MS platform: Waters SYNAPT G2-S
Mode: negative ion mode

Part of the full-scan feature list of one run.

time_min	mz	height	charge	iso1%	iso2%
13.31	452.937	9.5e2	-	-	-
13.31	179.034	8.5e2	-	-	-
13.31	395.007	8.3e2	-	-	-
13.31	273.075	8.2e2	-	-	-
13.31	160.520	8.0e2	-	-	-
13.31	450.921	8.0e2	-	-	-
13.31	439.981	8.0e2	-	-	-
13.31	378.013	7.5e2	1	40	-
13.31	119.049	7.5e2	-	-	-
13.31	325.038	7.4e2	-	-	-
13.31	412.964	6.9e2	-	-	-
13.31	551.049	6.9e2	-	-	-
13.31	183.002	5.7e2	-	-	-
13.31	217.989	5.3e2	-	-	-
13.31	434.946	5.1e2	-	-	-
13.31	135.970	5.0e2	-	-	-
13.31	137.024	4.8e2	-	-	-
13.31	187.006	4.6e2	-	-	-
13.31	432.041	4.6e2	-	-	-
13.31	375.015	4.6e2	-	-	-
13.31	228.980	4.5e2	-	-	-
13.31	149.994	4.3e2	-	-	-
13.31	214.974	4.2e2	-	-	-
13.31	153.019	3.7e2	-	-	-
13.31	202.965	3.5e2	-	-	-
13.31	135.044	3.5e2	-	-	-
13.31	248.972	3.4e2	-	-	-
13.31	192.981	2.8e2	-	-	-
13.31	188.985	2.7e2	-	-	-
13.31	407.187	2.6e2	-	-	-
13.31	117.928	2.3e2	-	-	-
13.33	306.919	3.1e3	-	-	-
13.33	296.947	1.5e3	-	-	-
13.33	296.968	3.9e2	-	-	-
13.33	308.917	3.7e2	-	-	-
13.33	204.029	3.1e2	-	-	-
13.34	171.957	5.0e2	-	-	-
13.39	322.886	2.5e3	-	-	-
13.41	146.960	1.5e3	-	-	-
13.41	955.451	5.8e2	1	38	-
13.41	212.984	5.1e2	-	-	-
13.42	102.970	2.8e2	-	-	-
13.44	525.032	3.8e2	-	-	-
13.44	154.895	3.2e2	-	-	-
13.46	179.035	2.2e2	-	-	-
13.47	116.928	8.5e2	-	-	-
13.49	258.991	2.2e3	-	-	-
13.49	529.066	1.9e3	1	20	-
13.49	280.972	2.8e2	-	-	-
13.51	200.986	7.3e2	-	-	-
13.51	422.982	5.7e2	-	-	-
13.51	207.993	5.1e2	-	-	-
13.51	310.870	5.0e2	-	-	-
13.51	121.029	4.8e2	-	-	-
13.51	164.927	3.9e2	-	-	-
13.51	337.037	2.7e2	-	-	-
13.51	378.012	2.4e2	-	-	-
13.53	199.996	3.4e3	2	24	-
13.53	321.044	1.4e3	1	18	-
13.53	218.996	6.7e2	-	-	-
13.53	200.995	5.4e2	-	-	-
13.53	136.922	3.4e2	-	-	-
13.53	320.933	2.8e2	-	-	-
13.53	353.034	2.6e2	-	-	-
13.53	320.037	2.3e2	-	-	-
13.53	400.998	2.1e2	-	-	-
13.53	206.972	2.1e2	-	-	-
13.54	204.981	4.6e2	-	-	-
13.54	170.883	4.6e2	-	-	-
13.54	152.917	4.2e2	-	-	-
13.54	499.173	2.8e2	-	-	-
13.54	525.037	2.6e2	-	-	-
13.54	199.006	2.4e2	-	-	-
13.54	160.018	2.3e2	-	-	-
13.54	219.845	2.3e2	-	-	-
13.57	162.839	7.9e2	-	-	-
13.57	160.842	7.5e2	-	-	-
13.57	296.616	6.8e2	-	-	-
13.57	248.899	6.1e2	-	-	-
13.57	188.854	4.3e2	-	-	-
13.57	164.836	2.4e2	-	-	-
13.57	184.876	2.3e2	-	-	-
13.59	208.898	4.9e2	-	-	-
13.59	210.895	3.7e2	-	-	-
13.61	411.978	1.2e3	-	-	-
13.61	182.921	6.9e2	-	-	-
13.61	186.856	6.6e2	-	-	-
13.62	320.886	1.1e3	-	-	-
13.62	180.923	7.7e2	-	-	-
13.62	173.955	2.0e2	-	-	-
13.64	313.061	3.1e2	-	-	-
13.64	276.896	2.8e2	-	-	-
13.64	472.773	2.3e2	-	-	-
13.66	194.905	8.8e2	-	-	-
13.67	190.928	1.9e3	-	-	-
13.67	228.979	1.5e3	-	-	-
13.67	102.948	9.9e2	-	-	-
13.67	336.858	7.8e2	-	-	-
13.67	150.915	5.8e2	-	-	-
13.67	343.916	4.5e2	-	-	-
13.67	340.835	3.8e2	-	-	-
13.67	416.755	3.1e2	-	-	-
13.67	166.910	3.1e2	-	-	-
13.69	230.977	4.6e2	-	-	-
13.69	240.911	3.4e2	-	-	-
13.69	228.955	3.4e2	-	-	-
13.69	463.943	2.7e2	-	-	-
13.69	180.899	2.5e2	-	-	-
13.69	171.958	2.0e2	-	-	-
13.71	342.815	1.5e3	-	-	-
13.71	146.938	1.1e3	-	-	-
13.71	282.853	3.5e2	-	-	-
13.71	288.883	2.3e2	-	-	-
13.71	184.965	2.2e2	-	-	-
13.73	248.900	3.4e2	-	-	-
13.73	414.778	3.1e2	-	-	-
13.73	414.745	2.6e2	-	-	-
13.73	166.894	2.4e2	-	-	-
13.73	130.040	2.2e2	-	-	-
13.75	348.771	1.1e3	-	-	-
13.75	416.760	6.1e2	-	-	-
13.75	346.794	3.8e2	-	-	-
13.75	562.689	2.8e2	-	-	-
13.75	631.186	2.6e2	-	-	-
13.75	410.800	2.2e2	-	-	-
13.75	217.860	2.0e2	-	-	-
13.75	151.897	2.0e2	-	-	-
13.77	264.872	5.1e2	-	-	-
13.77	234.912	4.7e2	-	-	-
13.77	150.899	4.4e2	-	-	-
13.77	170.889	3.8e2	-	-	-
13.77	340.818	2.3e2	-	-	-
13.77	500.654	2.1e2	-	-	-
13.79	298.825	9.0e2	-	-	-
13.79	154.893	5.4e2	-	-	-
13.79	344.817	3.1e2	-	-	-
13.79	304.781	3.0e2	-	-	-
13.79	246.867	3.0e2	-	-	-
13.79	262.858	3.0e2	-	-	-
13.79	400.787	2.8e2	-	-	-
13.79	500.660	2.1e2	-	-	-
13.81	196.884	2.8e3	-	-	-
13.81	326.842	7.4e2	-	-	-
13.81	252.842	2.4e2	-	-	-
13.81	371.841	2.2e2	-	-	-
13.81	220.880	2.1e2	-	-	-
13.82	307.856	4.1e2	-	-	-
13.82	346.790	3.4e2	-	-	-
13.82	249.846	2.2e2	-	-	-
13.82	546.715	2.1e2	-	-	-
13.82	303.774	2.1e2	-	-	-
13.82	294.833	2.0e2	-	-	-
13.84	248.846	3.1e3	-	-	-
13.84	168.889	2.7e3	-	-	-
13.84	332.799	5.7e2	-	-	-
13.84	422.716	4.2e2	-	-	-
13.84	286.802	4.1e2	-	-	-
13.84	320.777	2.9e2	-	-	-
13.84	494.701	2.6e2	-	-	-
13.84	153.902	2.5e2	-	-	-
13.86	416.756	5.9e2	-	-	-
13.86	346.776	2.2e2	-	-	-
13.88	270.828	2.7e3	-	-	-
13.88	393.769	4.1e2	-	-	-
13.88	304.785	3.0e2	-	-	-
13.88	350.773	2.8e2	-	-	-
13.88	195.887	2.3e2	-	-	-
13.89	145.930	5.8e2	-	-	-
13.89	400.733	5.3e2	1	26	45
13.89	197.892	4.4e2	-	-	-
13.89	348.807	3.3e2	-	-	-
13.89	313.812	2.4e2	-	-	-
13.91	151.887	4.2e2	-	-	-
13.91	338.817	3.0e2	-	-	-
13.91	519.672	2.4e2	-	-	-
13.91	263.864	2.1e2	-	-	-
13.91	133.930	2.1e2	-	-	-
13.94	346.814	2.2e3	-	-	-
13.94	243.844	3.5e2	-	-	-
13.94	498.701	3.0e2	-	-	-
13.94	235.926	2.7e2	-	-	-
13.94	336.861	2.6e2	-	-	-
13.96	368.795	1.0e3	-	-	-
13.96	342.818	3.3e2	-	-	-
13.96	520.682	2.7e2	-	-	-
13.97	272.827	6.6e2	-	-	-
13.97	274.825	3.1e2	-	-	-
13.97	354.820	2.6e2	-	-	-
13.97	377.796	2.5e2	-	-	-
13.99	250.846	7.3e2	-	-	-
13.99	390.777	4.4e2	-	-	-
13.99	252.844	2.8e2	-	-	-
13.99	482.727	2.5e2	-	-	-
13.99	406.743	2.4e2	-	-	-
13.99	258.988	2.4e2	-	-	-
13.99	101.940	2.1e2	-	-	-
13.99	395.877	2.1e2	-	-	-
14.01	241.882	7.6e2	-	-	-
14.01	287.832	4.8e2	-	-	-
14.01	170.884	2.0e2	-	-	-
